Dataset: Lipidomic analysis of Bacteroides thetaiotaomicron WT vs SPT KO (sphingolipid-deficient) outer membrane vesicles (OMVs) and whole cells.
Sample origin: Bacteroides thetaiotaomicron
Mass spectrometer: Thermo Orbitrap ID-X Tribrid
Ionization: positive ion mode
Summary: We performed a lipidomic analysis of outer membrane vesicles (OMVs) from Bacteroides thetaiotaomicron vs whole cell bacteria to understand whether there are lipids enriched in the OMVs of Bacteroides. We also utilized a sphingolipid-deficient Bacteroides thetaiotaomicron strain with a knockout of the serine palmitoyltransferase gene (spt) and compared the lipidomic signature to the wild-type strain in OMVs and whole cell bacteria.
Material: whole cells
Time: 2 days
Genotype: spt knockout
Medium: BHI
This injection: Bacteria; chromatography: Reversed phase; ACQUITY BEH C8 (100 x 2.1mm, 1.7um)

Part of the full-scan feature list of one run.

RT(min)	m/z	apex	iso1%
4.74	633.111	5.1e4	-
4.74	429.198	4.8e4	-
4.74	619.095	4.7e4	-
4.75	473.324	6.5e4	26
4.75	479.175	5.1e4	-
4.76	500.358	1.2e5	31
4.76	456.332	3.1e5	23
4.76	305.247	1.2e5	21
4.76	327.229	7.8e4	18
4.76	327.253	7.4e4	-
4.78	404.301	8.7e4	-
4.78	409.256	5.3e4	-
4.78	412.306	3.0e5	20
4.78	399.358	2.6e5	23
4.78	339.251	1.8e5	28
4.78	421.340	1.5e5	20
4.78	242.248	6.7e4	-
4.78	296.295	6.5e4	-
4.79	308.256	8.0e4	-
4.79	548.379	8.1e4	35
4.80	369.261	1.2e5	18
4.80	364.306	5.7e4	-
4.81	391.306	1.2e5	22
4.81	413.288	8.1e4	25
4.81	209.102	8.1e4	-
4.81	455.327	5.0e4	52
4.81	367.246	2.4e5	21
4.81	435.332	2.0e5	30
4.81	457.314	9.7e4	27
4.81	433.314	9.0e4	32
4.81	569.309	5.4e4	37
4.82	760.542	2.3e5	35
4.82	312.362	8.3e4	-
4.82	488.899	6.5e4	-
4.82	804.568	6.4e4	45
4.82	411.301	5.5e4	-
4.83	389.288	4.8e4	-
4.84	374.303	2.0e5	22
4.84	352.321	2.0e5	19
4.85	407.171	2.1e5	-
4.85	443.313	1.1e5	27
4.85	402.216	6.1e4	-
4.86	454.278	2.7e5	-
4.86	496.340	5.8e4	-
4.87	560.227	5.4e4	-
4.87	313.274	5.2e4	-
4.87	498.257	5.1e4	-
4.87	436.282	4.9e4	32
4.88	476.275	1.2e5	22
4.88	367.179	6.9e4	-
4.88	455.281	6.7e4	-
4.88	492.240	5.8e4	-
4.88	300.290	5.3e4	-
4.89	285.221	1.3e5	23
4.89	451.225	2.4e5	25
4.89	494.369	1.9e5	24
4.90	382.293	1.5e5	22
4.91	263.237	8.8e4	-
4.91	506.405	8.9e4	38
4.91	520.395	8.9e4	64
4.91	456.864	7.0e4	-
4.92	314.342	3.0e5	24
4.92	661.411	6.4e4	66
4.93	515.319	1.5e5	25
4.93	878.641	5.6e4	58
4.93	639.398	7.7e4	81
4.93	426.325	4.8e4	-
4.94	834.615	9.9e4	48
4.94	617.385	9.4e4	71
4.95	339.251	3.2e5	18
4.95	746.563	3.0e5	40
4.95	790.589	1.4e5	55
4.95	403.306	8.0e4	39
4.95	595.372	1.0e5	81
4.95	223.064	5.3e4	-
4.96	573.359	1.3e5	77
4.97	392.314	3.0e5	24
4.97	336.326	1.5e5	26
4.97	551.346	1.4e5	54
4.97	529.333	1.0e5	57
4.97	1040.631	7.8e4	72
4.97	352.321	7.7e4	30
4.97	400.379	7.5e4	34
4.97	1084.657	6.4e4	67
4.97	376.319	1.7e5	-
4.97	228.196	1.4e5	16
4.97	996.605	1.0e5	65
4.97	507.319	8.3e4	57
4.97	468.309	7.7e4	34
4.98	380.277	2.3e5	24
4.99	239.149	2.1e5	9
4.99	465.379	8.0e4	29
4.99	443.334	5.5e4	39
4.99	952.578	1.4e5	55
4.99	908.552	1.3e5	64
5.00	433.331	5.0e4	32
5.01	864.526	1.5e5	52
5.01	820.500	1.4e5	53
5.01	309.240	1.2e5	16
5.01	267.229	5.2e4	-
